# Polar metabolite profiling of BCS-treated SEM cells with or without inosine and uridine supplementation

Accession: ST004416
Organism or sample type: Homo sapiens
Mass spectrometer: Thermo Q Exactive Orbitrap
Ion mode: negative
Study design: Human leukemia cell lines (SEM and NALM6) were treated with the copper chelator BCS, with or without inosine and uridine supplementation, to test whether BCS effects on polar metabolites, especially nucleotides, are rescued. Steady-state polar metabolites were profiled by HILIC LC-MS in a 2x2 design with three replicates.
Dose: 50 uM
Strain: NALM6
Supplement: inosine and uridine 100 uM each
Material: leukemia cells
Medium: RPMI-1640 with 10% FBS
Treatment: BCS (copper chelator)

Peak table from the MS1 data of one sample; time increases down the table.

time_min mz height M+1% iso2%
13.19 239.020 6.1e4 - -
13.19 329.846 6.0e4 - -
13.19 395.046 4.4e4 - -
13.19 355.052 4.2e4 - -
13.19 323.026 3.7e4 - -
13.19 234.948 3.5e4 - -
13.21 257.030 2.8e5 - -
13.21 533.078 7.2e4 - -
13.21 365.975 4.7e4 - -
13.21 371.975 4.2e4 - -
13.23 321.047 1.9e5 - -
13.23 570.998 1.1e5 - -
13.23 635.093 6.5e4 - -
13.23 356.976 6.0e4 - -
13.23 215.020 5.7e4 - -
13.23 182.994 3.0e4 - -
13.25 151.982 9.9e4 - -
13.25 189.956 5.9e4 - -
13.25 140.000 3.8e4 - -
13.25 546.975 3.1e4 - -
13.25 157.052 3.1e4 - -
13.25 226.000 3.0e4 - -
13.27 231.948 1.3e6 8 33
13.27 275.041 1.1e6 12 -
13.27 715.945 6.5e4 - -
13.27 229.987 5.2e4 - -
13.27 461.057 4.8e4 - -
13.27 375.057 4.1e4 - -
13.27 228.161 2.8e4 - -
13.29 187.959 1.6e5 - -
13.29 433.062 9.9e4 - -
13.29 436.081 5.8e4 - -
13.31 331.031 4.4e5 14 -
13.31 227.021 2.4e5 - -
13.31 372.971 1.3e5 - -
13.31 259.977 4.0e4 - -
13.31 426.022 3.7e4 - -
13.31 415.051 3.2e4 - -
13.31 127.053 3.1e4 - -
13.31 150.021 2.7e4 - -
13.33 181.015 7.1e4 - -
13.33 331.844 6.3e4 - -
13.33 85.004 4.9e4 - -
13.33 293.997 4.5e4 - -
13.33 174.014 3.2e4 - -
13.35 87.009 5.4e5 - -
13.35 197.010 1.7e5 - -
13.35 431.047 9.5e4 - -
13.35 197.997 5.4e4 - -
13.35 203.021 4.2e4 - -
13.35 347.041 4.2e4 - -
13.35 282.993 3.6e4 - -
13.35 172.026 3.5e4 - -
13.35 308.026 3.0e4 - -
13.35 391.982 3.0e4 - -
13.37 210.973 1.0e5 - -
13.37 305.015 4.2e4 - -
13.37 187.062 3.2e4 - -
13.37 203.057 3.1e4 - -
13.39 145.100 2.3e5 - -
13.39 174.964 5.4e4 - -
13.39 346.042 3.6e4 - -
13.39 477.052 3.3e4 - -
13.39 359.043 3.2e4 - -
13.39 221.082 3.2e4 - -
13.41 153.114 1.3e5 - -
13.41 175.018 8.9e4 - -
13.41 273.061 7.8e4 - -
13.41 291.072 6.9e4 - -
13.41 224.907 4.8e4 - -
13.41 204.914 4.4e4 - -
13.41 281.015 3.1e4 - -
13.41 504.930 2.8e4 - -
13.43 210.034 3.8e4 - -
13.45 89.024 7.2e5 5 -
13.45 197.997 5.9e4 - -
13.45 174.938 4.0e4 - -
13.45 185.083 3.3e4 - -
13.45 269.212 2.9e4 - -
13.47 359.026 1.3e5 - -
13.47 175.034 1.0e5 - -
13.47 288.950 7.1e4 - -
13.47 385.042 6.0e4 - -
13.47 398.017 4.5e4 - -
13.47 175.087 4.4e4 - -
13.47 100.012 4.0e4 - -
13.47 135.021 3.6e4 - -
13.47 334.998 3.6e4 - -
13.47 217.977 3.1e4 - -
13.49 312.008 1.3e5 - -
13.49 175.036 4.3e4 - -
13.49 130.016 3.5e4 - -
13.51 118.024 3.5e4 - -
13.51 207.030 2.8e4 - -
13.51 401.058 2.7e4 - -
13.53 287.041 8.6e4 - -
13.53 377.036 5.9e4 - -
13.53 311.005 3.7e4 - -
13.53 136.005 3.3e4 - -
13.53 126.906 3.0e4 - -
